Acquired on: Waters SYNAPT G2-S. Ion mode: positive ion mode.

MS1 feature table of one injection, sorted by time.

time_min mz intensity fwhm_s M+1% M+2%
2.79 273.171 1.4e2 9 - -
2.81 761.217 3.5e2 21 - -
2.81 125.070 2.0e2 12 - -
2.81 240.232 1.6e2 21 - -
2.81 107.060 1.4e2 6 - -
2.81 129.138 1.3e2 36 - -
2.83 687.201 3.2e2 7 - -
2.83 125.082 1.5e2 7 - -
2.83 374.254 1.4e2 5 - -
2.83 102.968 1.4e2 21 - -
2.84 799.246 3.8e2 50 - -
2.84 175.132 2.8e2 22 - -
2.84 332.307 1.6e2 9 - -
2.86 800.244 3.6e2 9 - -
2.86 526.428 2.0e2 7 - -
2.86 681.494 1.8e2 12 - -
2.86 165.111 1.7e2 12 - -
2.86 125.025 1.6e2 23 - -
2.86 132.056 1.6e2 9 - -
2.86 836.238 1.6e2 19 - -
2.86 779.148 1.3e2 19 - -
2.88 171.149 4.5e2 29 - -
2.88 355.069 1.9e2 18 - -
2.89 213.112 3.6e2 9 - -
2.89 189.113 1.8e2 21 - -
2.89 157.133 1.5e2 16 - -
2.89 429.242 1.4e2 10 - -
2.93 388.394 3.2e2 28 - -
2.93 516.539 2.6e2 18 - -
2.93 766.238 2.1e2 5 - -
2.95 181.169 2.1e2 21 - -
2.96 148.133 4.9e2 5 - -
2.96 834.251 1.5e2 8 - -
2.99 348.326 3.1e2 6 - -
2.99 338.966 2.5e2 28 - -
2.99 230.246 2.4e2 16 - -
2.99 209.152 2.1e2 24 - -
2.99 399.247 2.0e2 6 - -
2.99 180.977 1.6e2 31 - -
2.99 726.020 1.6e2 8 - -
3.01 258.278 2.4e2 12 - -
3.01 132.056 1.4e2 6 - -
3.03 711.210 2.8e2 46 - -
3.03 375.210 2.1e2 15 - -
3.03 240.987 1.9e2 23 - -
3.06 354.282 4.4e2 6 - -
3.06 247.166 2.5e2 53 - -
3.08 212.237 3.6e2 15 - -
3.08 459.477 3.5e2 7 - -
3.08 156.065 3.3e2 8 - -
3.08 165.113 3.0e2 30 - -
3.08 359.236 2.5e2 17 - -
3.08 187.125 2.5e2 18 - -
3.08 615.448 1.8e2 13 - -
3.08 399.250 1.7e2 10 - -
3.08 762.223 1.4e2 6 - -
3.08 172.153 1.3e2 10 - -
3.09 262.981 2.9e2 15 - -
3.09 335.340 2.3e2 13 - -
3.09 731.130 1.9e2 10 - -
3.09 332.355 1.8e2 10 - -
3.11 687.196 3.0e2 45 - -
3.11 388.390 2.6e2 22 - -
3.11 240.984 1.6e2 10 - -
3.13 570.594 1.3e2 31 - -
3.13 570.454 1.3e2 33 - -
3.15 507.027 2.4e2 5 - -
3.16 256.962 4.8e2 12 - -
3.16 148.086 2.5e2 6 - -
3.18 326.377 2.8e2 13 - -
3.18 125.070 1.5e2 9 - -
3.18 107.061 1.4e2 19 - -
3.20 835.225 1.7e2 12 - -
3.21 170.131 3.0e2 8 - -
3.23 752.236 3.6e2 24 - -
3.23 212.233 3.0e2 8 - -
3.23 536.161 2.0e2 7 - -
3.26 368.425 2.0e2 14 - -
3.29 280.095 3.2e2 10 - -
3.29 199.180 2.7e2 5 - -
3.29 762.216 1.9e2 16 - -
3.29 139.123 1.8e2 41 - -
3.29 614.478 1.6e2 16 - -
3.31 103.075 3.5e2 7 - -
3.31 375.214 2.3e2 23 - -
3.31 157.133 1.5e2 12 - -
3.33 154.086 1.4e2 9 - -
3.35 375.209 2.9e2 10 - -
3.35 658.509 2.7e2 5 - -
3.35 413.263 1.6e2 24 - -
3.35 460.473 1.5e2 23 - -
3.35 174.090 1.3e2 18 - -
3.38 348.323 3.9e2 4 - -
3.38 760.206 3.4e2 10 - -
3.40 761.209 4.3e2 5 - -
3.40 232.153 2.8e2 4 - -
3.40 801.246 1.5e2 5 - -
3.40 253.229 1.3e2 9 - -
3.40 144.927 1.3e2 14 - -
3.41 834.239 4.7e2 18 - -
3.41 355.286 1.6e2 23 - -
3.41 192.138 1.6e2 7 - -
3.41 663.454 1.4e2 13 - -
3.43 610.186 3.2e2 5 - -
3.43 516.535 1.4e2 8 - -
3.45 280.094 2.6e2 6 - -
3.45 693.167 2.4e2 14 48 -
3.45 551.625 2.4e2 6 - -
3.45 102.968 2.1e2 10 - -
3.45 132.102 1.8e2 6 - -
3.45 688.201 1.6e2 28 - -
3.45 173.078 1.5e2 12 - -
3.45 273.165 1.5e2 31 - -
3.45 271.166 1.3e2 12 - -
3.45 139.914 1.3e2 19 - -
3.47 833.247 4.3e2 7 - -
3.48 195.111 2.5e2 5 - -
3.48 247.165 2.4e2 24 - -
3.48 401.215 1.7e2 22 - -
3.50 126.021 1.8e2 12 - -
3.50 286.337 1.7e2 10 - -
3.50 125.107 1.6e2 22 - -
3.53 209.153 1.8e2 32 - -
3.53 112.896 1.5e2 11 - -
3.53 402.406 1.3e2 7 - -
3.55 832.245 3.8e2 6 - -
3.55 711.214 2.5e2 19 - -
3.55 258.279 2.3e2 12 - -
3.55 799.233 1.7e2 9 - -
3.55 344.982 1.3e2 19 - -
3.56 148.085 2.6e2 17 - -
3.56 170.082 1.8e2 7 - -
3.58 133.063 4.6e2 28 - -
3.58 212.239 2.8e2 9 - -
3.58 612.178 2.1e2 20 - -
3.58 753.223 1.5e2 7 - -
3.58 688.200 1.4e2 10 - -
3.60 516.536 1.5e2 29 - -
3.61 169.133 3.4e2 6 - -
3.61 241.271 2.4e2 14 - -
3.61 375.214 1.7e2 9 - -
3.63 715.159 2.2e2 9 - -
3.63 551.630 2.2e2 9 - -
3.63 836.230 2.1e2 10 - -
3.63 273.166 1.9e2 24 - -
3.65 752.232 4.3e2 6 - -
3.65 156.065 2.4e2 11 - -
3.65 338.964 2.0e2 25 - -
3.67 610.180 4.9e2 18 - -
3.67 687.205 1.9e2 13 - -
3.67 429.238 1.8e2 7 - -
3.67 213.110 1.5e2 7 - -
3.67 271.166 1.4e2 7 - -
3.68 177.112 1.5e2 9 - -
3.68 165.101 1.4e2 6 - -
3.70 711.206 3.8e2 7 - -
3.70 801.239 2.6e2 13 - -
3.72 242.283 1.5e2 10 - -
3.73 159.007 4.0e2 21 - -
3.73 217.101 1.6e2 11 - -
3.75 280.095 1.7e2 13 - -
3.77 102.054 3.2e2 5 - -
3.77 242.069 3.1e2 5 - -
3.77 800.241 2.7e2 9 - -
3.77 102.968 1.8e2 8 - -
3.80 144.377 2.3e2 4 - -
3.81 326.376 3.4e2 11 - -
3.81 269.301 1.7e2 16 - -
3.81 420.966 1.3e2 12 - -
3.83 183.193 3.1e2 15 - -
3.83 180.977 1.7e2 27 - -
3.85 189.113 2.2e2 20 - -
3.85 413.262 2.1e2 12 - -
3.87 487.503 3.5e2 6 37 -
3.87 710.212 3.2e2 8 60 -
3.87 101.008 1.4e2 24 - -
3.88 685.204 4.8e2 12 - -
3.88 752.228 2.9e2 10 - -
3.88 226.103 2.6e2 4 - -
3.88 271.166 2.2e2 15 - -
3.88 801.245 2.0e2 11 - -
3.88 175.132 2.0e2 76 - -
3.88 138.102 1.4e2 6 - -
3.90 142.122 4.6e2 5 - -
3.90 202.118 4.2e2 11 - -
3.90 148.086 3.0e2 9 - -
3.90 158.012 2.2e2 13 - -
3.90 144.927 2.0e2 16 - -
3.90 226.179 2.0e2 28 - -
3.90 230.246 1.8e2 26 - -
3.90 526.424 1.6e2 11 - -
3.92 550.627 4.1e2 9 - -
3.92 262.982 4.0e2 10 - -
3.92 388.392 2.8e2 21 - -
3.92 399.250 2.1e2 11 - -
3.92 760.232 2.0e2 6 - -
3.92 835.228 1.8e2 21 - -
3.92 401.216 1.3e2 15 - -
3.93 354.282 3.3e2 21 - -
3.93 169.133 3.2e2 25 - -
